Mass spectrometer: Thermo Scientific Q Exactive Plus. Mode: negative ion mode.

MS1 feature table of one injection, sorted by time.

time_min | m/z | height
14.09 | 295.2278 | 1.6e5
14.09 | 1003.7122 | 1.2e5
14.10 | 607.3724 | 1.2e6
14.10 | 1091.7469 | 6.4e5
14.10 | 585.3519 | 1.5e5
14.10 | 558.3329 | 1.2e5
14.11 | 636.3490 | 8.1e5
14.11 | 508.3396 | 1.5e5
14.11 | 1130.7586 | 1.0e5
14.12 | 84.9907 | 2.9e5
14.13 | 675.3598 | 1.8e5
14.13 | 704.3363 | 1.1e5
14.15 | 220.1469 | 6.6e5
14.15 | 349.2020 | 5.4e5
14.15 | 418.2963 | 1.4e5
14.16 | 386.2370 | 5.4e5
14.16 | 506.3251 | 3.8e5
14.17 | 375.2752 | 1.1e5
14.18 | 84.0091 | 1.0e6
14.18 | 499.3429 | 2.7e5
14.18 | 447.0640 | 2.1e5
14.18 | 419.3011 | 1.1e5
14.19 | 271.2279 | 8.9e5
14.19 | 144.9234 | 4.8e5
14.19 | 388.3068 | 2.7e5
14.19 | 356.2806 | 2.3e5
14.19 | 427.3176 | 2.0e5
14.19 | 597.3043 | 1.3e6
14.19 | 106.0409 | 1.4e5
14.20 | 373.1631 | 5.6e5
14.20 | 412.1740 | 2.1e5
14.20 | 351.1813 | 1.3e5
14.23 | 477.3432 | 6.7e5
14.23 | 516.3542 | 2.6e5
14.23 | 151.9965 | 2.1e5
14.23 | 219.9840 | 1.1e5
14.23 | 287.9714 | 1.0e5
14.24 | 152.9781 | 1.2e5
14.24 | 248.9606 | 1.2e5
14.25 | 84.0091 | 1.1e6
14.25 | 523.3641 | 1.1e5
14.26 | 403.2852 | 1.8e5
14.26 | 301.2173 | 1.5e5
14.26 | 621.4009 | 1.5e5
14.26 | 571.3129 | 1.3e5
14.27 | 532.3021 | 2.3e5
14.28 | 101.9808 | 2.0e5
14.28 | 356.1868 | 1.9e5
14.29 | 483.2727 | 1.1e6
14.29 | 124.0015 | 6.5e5
14.29 | 594.3775 | 3.5e5
14.29 | 191.0075 | 3.0e5
14.29 | 312.2545 | 2.5e5
14.30 | 546.2815 | 1.3e5
14.30 | 786.6036 | 1.1e5
14.31 | 144.9234 | 8.0e5
14.33 | 116.9286 | 8.9e5
14.33 | 399.2752 | 4.1e5
14.33 | 389.2465 | 3.9e5
14.33 | 606.2414 | 1.7e5
14.33 | 438.2861 | 1.5e5
14.35 | 481.2991 | 5.8e5
14.35 | 497.2580 | 1.5e5
14.36 | 466.3305 | 5.4e5
14.36 | 297.2435 | 1.8e5
14.38 | 344.2806 | 4.4e5
14.38 | 409.2360 | 1.9e5
14.40 | 351.2029 | 6.8e5
14.41 | 84.0091 | 1.2e6
14.41 | 490.3303 | 1.3e5
14.41 | 305.1974 | 1.1e5
14.42 | 555.2843 | 2.3e5
14.43 | 339.2153 | 1.6e5
14.43 | 356.2443 | 1.4e5
14.44 | 623.4163 | 2.0e5
14.45 | 536.5031 | 1.3e5
14.45 | 584.5167 | 4.1e5
14.45 | 572.4814 | 3.4e5
14.45 | 84.0078 | 3.1e5
14.46 | 116.9285 | 6.9e5
14.46 | 589.3031 | 3.0e5
14.46 | 407.2439 | 1.1e5
14.47 | 84.0091 | 1.2e6
14.49 | 785.6010 | 2.1e5
14.49 | 326.2701 | 1.4e5
14.49 | 574.4775 | 1.0e5
14.50 | 144.9234 | 8.2e5
14.50 | 599.5005 | 4.7e5
14.51 | 395.2201 | 1.2e5
14.51 | 864.7949 | 1.1e5
14.52 | 487.1131 | 1.4e5
14.55 | 409.3071 | 9.0e5
14.55 | 360.2675 | 3.2e5
14.55 | 387.2864 | 1.6e5
14.59 | 297.2434 | 1.8e5
14.59 | 163.1126 | 1.2e5
14.60 | 251.9480 | 1.1e5
14.60 | 473.3117 | 3.3e5
14.60 | 353.2002 | 3.2e5
14.60 | 512.3225 | 1.8e5
14.62 | 485.2785 | 1.8e5
14.62 | 565.3590 | 1.5e5
14.64 | 455.3528 | 3.8e5
14.64 | 426.3013 | 3.2e5
14.64 | 501.3583 | 1.8e5
14.64 | 551.2603 | 1.3e5
14.64 | 523.3405 | 1.3e5
14.64 | 590.2710 | 1.1e5
14.65 | 106.0409 | 9.9e5
14.66 | 303.2327 | 1.2e6
14.66 | 144.9233 | 1.0e6
14.66 | 403.1579 | 1.1e5
14.67 | 116.9208 | 1.8e5
14.68 | 169.0254 | 4.7e5
14.68 | 547.3486 | 1.1e5
14.68 | 196.0363 | 2.1e5
14.70 | 106.0410 | 2.0e5
14.70 | 144.9234 | 8.4e5
14.70 | 392.3171 | 1.6e5
14.72 | 635.5002 | 2.0e5
14.72 | 639.4950 | 1.3e5
14.74 | 607.3856 | 2.5e5
14.76 | 101.9808 | 2.3e5
14.76 | 298.0057 | 1.3e5
14.77 | 116.9285 | 8.5e5
14.78 | 169.0255 | 5.6e5
14.78 | 613.4793 | 1.1e5
14.79 | 596.4895 | 4.3e5
14.79 | 116.9208 | 3.2e5
14.79 | 106.0410 | 2.7e5
14.79 | 101.9337 | 2.7e5
14.79 | 132.8678 | 1.5e5
14.79 | 471.3326 | 1.4e5
14.79 | 113.9261 | 1.3e5
14.79 | 572.4814 | 1.0e5
14.80 | 231.9317 | 6.8e5
14.80 | 379.1582 | 2.8e5
14.80 | 586.5050 | 2.4e5
14.80 | 99.9258 | 2.3e5
14.80 | 377.2728 | 1.6e5
14.80 | 117.9286 | 1.4e5
14.80 | 187.9419 | 1.2e5
14.80 | 98.9391 | 1.0e5
14.81 | 279.2329 | 1.7e5
14.83 | 473.3119 | 1.4e5
14.84 | 391.2619 | 7.8e5
14.84 | 811.6688 | 6.7e5
14.84 | 421.2264 | 6.3e5
14.84 | 455.3524 | 5.1e5
14.84 | 401.2907 | 3.3e5
14.84 | 501.3584 | 2.7e5
14.84 | 523.3406 | 1.8e5
14.84 | 440.3017 | 1.1e5
14.86 | 106.0410 | 4.8e5
14.88 | 397.2261 | 1.5e5
14.89 | 606.2410 | 6.3e5
14.89 | 625.5157 | 2.9e5
14.89 | 354.3013 | 2.6e5
14.89 | 84.0077 | 1.4e5
14.89 | 503.2139 | 1.1e5
14.90 | 107.0362 | 1.4e5
14.90 | 145.0516 | 1.1e5
14.91 | 329.2486 | 3.5e5
14.91 | 375.1847 | 2.0e5
14.92 | 325.1842 | 9.1e5
14.92 | 299.2591 | 1.5e5
14.95 | 144.9234 | 1.2e6
14.95 | 183.9343 | 4.2e5
14.95 | 168.9867 | 1.5e5
14.95 | 152.9781 | 1.4e5
14.95 | 251.9480 | 1.2e5
14.95 | 667.5628 | 1.1e5
14.96 | 84.9907 | 8.2e5
14.96 | 169.0254 | 7.2e5
14.96 | 191.0074 | 6.6e5
14.96 | 101.9808 | 6.4e5
14.96 | 151.9964 | 2.0e5
14.96 | 270.9426 | 1.7e5
14.96 | 173.9784 | 1.2e5
14.96 | 80.0118 | 1.2e5
14.96 | 416.2836 | 1.1e5
14.96 | 137.9177 | 1.1e5
14.96 | 219.9839 | 1.0e5
14.96 | 146.9659 | 1.0e5
14.97 | 129.9757 | 1.0e5
15.00 | 823.5811 | 2.7e5
15.00 | 635.5002 | 1.6e5
15.00 | 647.5365 | 1.2e5
15.01 | 653.3010 | 1.2e5
15.01 | 402.3010 | 4.9e5
15.01 | 487.3173 | 1.0e5
15.03 | 106.0409 | 8.1e5
15.04 | 596.4894 | 1.1e5
15.06 | 298.0056 | 1.6e5
15.07 | 380.3169 | 1.1e5
15.10 | 368.3167 | 3.7e5
15.13 | 144.9234 | 6.0e5
15.14 | 428.3167 | 3.6e5
15.14 | 89.0244 | 2.0e5
15.16 | 106.0410 | 9.8e5
